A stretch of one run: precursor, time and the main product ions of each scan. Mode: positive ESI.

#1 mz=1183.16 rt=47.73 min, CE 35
{"peaks": {"1162.58": 100, "1150.69": 87, "1156.86": 86, "1152.10": 85, "1148.98": 68, "1028.58": 59, "988.43": 53, "1038.21": 52, "1095.42": 51, "1158.71": 44}}

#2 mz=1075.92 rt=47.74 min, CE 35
{"peaks": {"1054.76": 100, "791.96": 52, "793.96": 34, "905.17": 29, "857.77": 22, "1000.16": 21, "998.95": 20, "1031.18": 19, "785.73": 17, "402.15": 17}}

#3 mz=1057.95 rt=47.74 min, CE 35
{"peaks": {"1024.51": 100, "1042.56": 89, "1025.60": 86, "833.53": 55, "919.53": 48, "697.23": 46, "1043.71": 44, "1013.73": 41, "988.01": 29, "513.13": 29}}

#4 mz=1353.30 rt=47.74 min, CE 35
{"peaks": {"1334.75": 100, "1292.08": 33, "1248.29": 14, "1266.34": 13, "1316.36": 13, "1013.95": 12, "1294.69": 12, "1181.19": 10, "1145.87": 10, "1313.93": 10}}

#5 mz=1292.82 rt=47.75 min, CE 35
{"peaks": {"1239.09": 100, "1254.12": 59, "1100.06": 55, "1267.30": 54, "1154.35": 48, "1041.19": 47, "1177.34": 44, "1244.72": 36, "1129.67": 34, "1193.71": 33}}

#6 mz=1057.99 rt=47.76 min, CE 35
{"peaks": {"1024.12": 100, "817.70": 90, "1030.54": 89, "1029.64": 77, "1039.53": 66, "810.70": 51, "1015.04": 50, "913.53": 45, "881.92": 33, "580.39": 27}}

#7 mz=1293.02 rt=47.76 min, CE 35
{"peaks": {"1271.33": 100, "1255.31": 22, "1044.13": 12, "1243.63": 12, "1106.63": 11, "1266.92": 11, "1151.81": 11, "1178.81": 9, "1100.49": 8, "1245.42": 7}}

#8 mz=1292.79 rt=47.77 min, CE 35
{"peaks": {"1218.93": 100, "1187.98": 86, "1156.09": 77, "1274.83": 73, "1251.15": 66, "1207.18": 45, "1106.89": 42, "1193.25": 39, "1105.38": 38, "1167.33": 36}}

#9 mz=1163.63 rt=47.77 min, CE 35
{"peaks": {"1059.96": 100, "818.31": 70, "457.54": 52, "1136.29": 45, "392.67": 40, "500.16": 39, "819.56": 30, "917.75": 26, "396.85": 19, "682.61": 12}}

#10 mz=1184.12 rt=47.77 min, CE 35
{"peaks": {"1139.90": 100, "682.24": 61, "779.99": 45, "642.46": 22, "1004.83": 20, "1140.60": 20, "903.82": 14, "1113.19": 14, "518.45": 9}}

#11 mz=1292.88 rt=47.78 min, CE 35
{"peaks": {"1271.51": 100, "1224.03": 51, "1249.10": 39, "1144.98": 31, "1044.42": 21, "1259.34": 20, "1207.47": 19, "1218.16": 17, "1101.04": 16, "1058.05": 15}}

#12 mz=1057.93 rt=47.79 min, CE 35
{"peaks": {"905.37": 100, "1020.49": 97, "1042.13": 72, "872.33": 54, "1022.58": 40, "1021.50": 29, "839.74": 25, "895.80": 22, "666.66": 21, "665.53": 17}}

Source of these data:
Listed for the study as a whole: food metagenome, blank sample
MS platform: LTQ-FT (Thermo Fisher Scientific)
Run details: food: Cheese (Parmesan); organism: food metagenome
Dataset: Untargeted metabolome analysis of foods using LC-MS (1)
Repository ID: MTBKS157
